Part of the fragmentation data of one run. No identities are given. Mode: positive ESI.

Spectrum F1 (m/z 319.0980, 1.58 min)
mz,intensity
305.0671,74
303.0538,65
302.0737,60
301.0732,163
283.0593,89
275.0538,75
259.0611,135
255.0652,49
233.0804,140
193.0501,97
189.0558,111
181.0505,260
179.0352,77
175.0407,62
169.0506,78
163.0393,354
153.0564,117
153.0188,91
152.0430,90
151.0402,999
140.0423,50
139.0396,756

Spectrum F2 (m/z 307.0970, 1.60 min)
mz,intensity
289.0701,22
247.0603,25
230.9186,87
223.0593,36
195.0678,20
181.0499,98
169.0508,60
163.0395,112
151.0390,51
140.0433,104
139.0399,999
123.0445,22

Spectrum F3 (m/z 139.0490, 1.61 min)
mz,intensity
125.0273,86
121.0772,190
121.0304,106
111.0440,291
109.0763,104
109.0295,53
108.9611,85
107.0007,71
102.0142,899
100.9575,321
99.9625,59
98.9832,441
98.9615,999
97.9697,136
96.9624,44
93.0333,55
86.0042,180
80.9725,49
80.9444,50
76.9995,106
67.9906,46
60.9887,71

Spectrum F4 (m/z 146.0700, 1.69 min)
mz,intensity
134.9189,999
131.0585,194
130.9642,223
119.0498,963
118.0663,574
117.0725,147
116.9104,294
115.9841,289
114.9878,514
113.9657,182
112.9557,856
106.9798,172
105.9776,323
105.9558,352
103.9573,400
97.9969,137
96.9617,570
91.0542,748
89.9404,528
87.9469,156
71.9291,243
62.0184,226

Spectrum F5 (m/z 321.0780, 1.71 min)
mz,intensity
306.0709,33
305.0661,251
303.0506,106
277.0719,37
275.0553,143
257.0460,62
247.0599,41
233.0449,30
229.0508,76
183.0298,132
167.0337,24
156.0367,25
155.0351,119
153.0193,72
152.0441,26
151.0386,124
150.0334,31
140.0432,76
139.0400,999
137.0245,30
127.0413,46
125.0245,83

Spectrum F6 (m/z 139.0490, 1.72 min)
mz,intensity
121.9696,50
121.0295,107
120.0240,55
116.0080,67
115.0556,55
111.0446,397
110.0692,64
102.0138,999
100.9589,220
98.9859,432
98.9617,733
97.9664,53
96.9638,61
95.0152,68
93.0350,113
86.0022,109
83.0490,74
80.9441,78
76.9976,68
67.0544,64
60.9879,138
58.9874,48

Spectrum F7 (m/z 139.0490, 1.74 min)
mz,intensity
124.9636,42
121.9703,50
121.0297,168
116.0077,110
111.0450,500
102.0137,999
100.9564,259
98.9840,348
98.9612,825
97.9686,89
96.9620,45
93.0715,36
93.0341,107
86.0037,86
83.0492,98
80.9734,33
80.9451,117
79.0235,44
76.9981,61
65.0386,78
60.9871,62
58.9880,43

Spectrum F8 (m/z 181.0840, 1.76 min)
mz,intensity
165.0198,51
164.0335,24
163.0360,21
141.9600,298
139.0006,82
125.0539,61
124.0510,999
120.9895,23
113.9635,51
100.9574,34
100.9330,58
98.9727,27
98.9621,71
97.9698,741
96.0562,64
95.9747,52
56.9414,20

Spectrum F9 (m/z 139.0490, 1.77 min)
mz,intensity
123.0446,65
121.9708,73
121.0364,77
120.0287,80
116.9736,60
111.0452,195
109.0299,71
102.0132,999
100.9576,353
98.9852,447
98.9622,965
97.9699,84
96.9659,58
93.0326,61
86.0043,188
83.0514,71
80.9734,79
80.9455,70
79.0224,210
77.0041,105
76.9970,176
60.9858,65

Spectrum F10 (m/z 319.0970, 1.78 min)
mz,intensity
305.0632,113
303.0511,77
301.0720,294
279.9874,203
278.9788,201
275.0590,71
259.0654,125
237.9573,330
236.0007,205
233.0812,74
231.0634,97
193.0496,99
189.0649,76
189.0522,93
181.0490,305
169.0481,153
163.0417,216
153.0561,104
153.0187,110
152.0437,116
151.0393,999
139.0393,826

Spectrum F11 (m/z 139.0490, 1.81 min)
mz,intensity
125.0208,59
121.0293,160
116.0038,63
115.0530,79
111.0435,303
109.0290,245
102.0139,999
100.9568,303
98.9846,339
98.9625,793
97.9674,70
96.9623,101
95.0499,127
93.0346,81
86.0046,104
81.0343,65
80.9749,117
80.9445,86
79.0226,67
76.9952,99
68.0538,57
67.9929,63

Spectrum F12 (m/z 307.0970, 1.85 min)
mz,intensity
275.0559,46
265.9773,59
249.8809,55
249.8681,46
249.0400,48
247.0595,131
245.0410,53
230.9177,513
228.9213,46
223.0584,41
221.9855,174
212.9083,63
208.9721,55
181.0489,69
180.9592,41
179.0368,65
163.0399,142
161.0569,49
151.0418,118
145.0467,43
140.0446,91
139.0393,999

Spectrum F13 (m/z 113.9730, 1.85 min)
mz,intensity
95.8694,50
91.9988,69
89.0407,52
77.0398,175
77.0229,59
74.0997,121
73.9382,47
72.9920,52
72.9370,999
72.9298,217
70.0659,134
69.0674,42
59.0715,94
58.0635,162

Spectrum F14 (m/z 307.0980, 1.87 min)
mz,intensity
249.8766,21
230.9174,103
223.0608,37
205.0487,33
195.0646,29
182.0561,23
181.0501,95
169.0620,21
169.0476,28
163.0380,99
151.0386,67
140.0434,104
139.0398,999

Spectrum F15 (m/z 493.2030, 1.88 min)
mz,intensity
320.0847,64
319.0816,358
176.1113,100
175.1465,39
175.1086,999
158.0818,81

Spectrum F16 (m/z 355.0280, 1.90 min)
mz,intensity
345.0314,65
342.9866,104
331.0117,54
318.9842,49
317.9999,75
317.9768,353
314.9904,250
313.0916,171
276.0011,69
273.0171,52
272.9890,55
235.9809,58
234.9669,58
203.0336,51
196.9727,52
181.0537,49
175.1437,53
174.0585,77
164.9709,195
145.0424,107
140.0461,73
139.0405,999

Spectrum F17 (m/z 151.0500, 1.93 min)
mz,intensity
135.0446,66
134.0365,24
133.0298,338
125.0593,78
124.0476,54
123.0449,667
113.9642,999
111.9859,28
111.9689,42
107.0501,69
105.0358,22
95.0496,60
79.0547,31
77.0368,32
72.9377,406
70.9587,34
70.9422,38

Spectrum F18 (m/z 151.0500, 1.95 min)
mz,intensity
133.0283,68
123.0453,166
113.9643,999
111.9845,42
111.9687,62
72.9371,422
70.9580,34
70.9425,24

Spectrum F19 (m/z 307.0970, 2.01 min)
mz,intensity
247.0614,25
230.9156,27
223.0585,22
221.9871,31
195.0648,24
181.0499,113
177.0552,34
169.0506,34
163.0397,107
151.0401,58
147.0448,25
141.0479,21
140.0439,95
139.0398,999
123.0469,25

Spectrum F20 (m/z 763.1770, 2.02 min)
mz,intensity
595.1093,71
591.1487,193
444.1035,129
443.0966,303
439.1048,75
426.0872,87
425.0864,422
317.0648,186
306.0667,157
305.0670,999
289.0696,95
288.0566,73
287.0548,544
277.0713,149
275.0543,132
263.0585,154
179.0339,129
155.0340,150
153.0201,73
151.0394,214
139.0399,350
127.0408,114

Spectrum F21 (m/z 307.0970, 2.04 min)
mz,intensity
289.0702,31
247.0605,20
230.9164,46
223.0590,21
221.9842,31
181.0515,117
177.0539,23
169.0507,41
163.0390,95
151.0403,60
140.0432,111
139.0395,999

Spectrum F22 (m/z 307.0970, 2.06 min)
mz,intensity
289.0694,35
247.0595,33
230.9164,80
221.9844,33
195.0645,30
181.0502,97
169.0512,42
163.0399,109
151.0404,87
147.0462,39
140.0429,103
139.0396,999

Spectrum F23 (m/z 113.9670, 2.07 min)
mz,intensity
113.9653,800
97.0416,74
89.0415,188
88.0219,127
83.0139,97
77.0400,194
72.9363,999
72.0453,309
59.0745,97
58.0666,329

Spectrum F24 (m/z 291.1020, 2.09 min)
mz,intensity
273.0753,29
249.0762,32
207.0658,150
179.0712,22
169.0500,27
166.0580,20
165.0555,207
163.0393,29
161.0602,21
151.0394,32
147.0449,163
140.0431,85
139.0737,23
139.0401,999
124.0484,40
123.0448,447

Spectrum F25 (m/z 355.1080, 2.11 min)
mz,intensity
341.1280,183
341.0520,214
318.0350,243
315.9677,188
314.9912,702
314.9426,297
309.0848,277
306.0139,241
299.1293,186
247.0641,245
235.0105,178
231.9778,246
214.9453,229
204.0840,214
199.9272,174
192.1003,207
163.0388,516
153.0197,245
151.0413,184
139.0403,999
112.0771,870
103.0741,229

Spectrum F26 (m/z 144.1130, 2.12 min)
mz,intensity
119.0499,26
113.0800,88
112.0765,999
102.0136,32
99.0451,34
85.0849,21
84.0812,328
84.0454,226
71.0496,153

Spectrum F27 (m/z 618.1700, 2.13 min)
mz,intensity
473.0984,44
472.0958,199
471.0925,748
321.0621,88
320.0851,104
319.0817,547
303.0758,29
302.0741,188
301.1207,23
301.0712,999
259.0609,22
175.0397,26
163.0397,184
153.0191,33
151.0398,144
148.0606,36

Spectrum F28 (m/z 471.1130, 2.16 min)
mz,intensity
433.0425,209
432.0359,761
401.0146,118
321.0605,114
320.0875,268
319.0817,969
311.0564,651
310.0475,211
305.0655,318
304.0490,114
303.0497,999
301.0710,451
280.0400,103
279.0403,272
275.0509,217
259.0602,169
257.0448,277
175.1092,154
163.0406,401
153.0195,596
151.0404,562
139.0390,244

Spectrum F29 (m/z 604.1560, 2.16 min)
mz,intensity
567.0067,114
525.9784,267
524.9923,165
481.9927,111
479.9734,128
472.0965,169
471.0923,707
463.9816,98
456.0960,150
454.0027,380
451.9815,161
426.0016,160
327.9647,159
319.0790,512
304.0880,147
303.0826,232
302.0716,186
301.0718,999
195.0888,374
163.0423,282
153.0185,229
151.0410,264

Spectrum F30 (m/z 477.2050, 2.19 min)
mz,intensity
304.0894,84
303.0868,418
285.0225,50
284.0204,416
283.0603,28
266.0105,60
195.0849,58
194.0805,438
176.1111,86
175.1086,999
158.0810,88

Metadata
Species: Camellia sinensis
Material: green tea
Dataset: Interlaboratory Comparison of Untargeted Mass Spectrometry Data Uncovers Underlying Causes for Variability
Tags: natural products, green tea, comparison
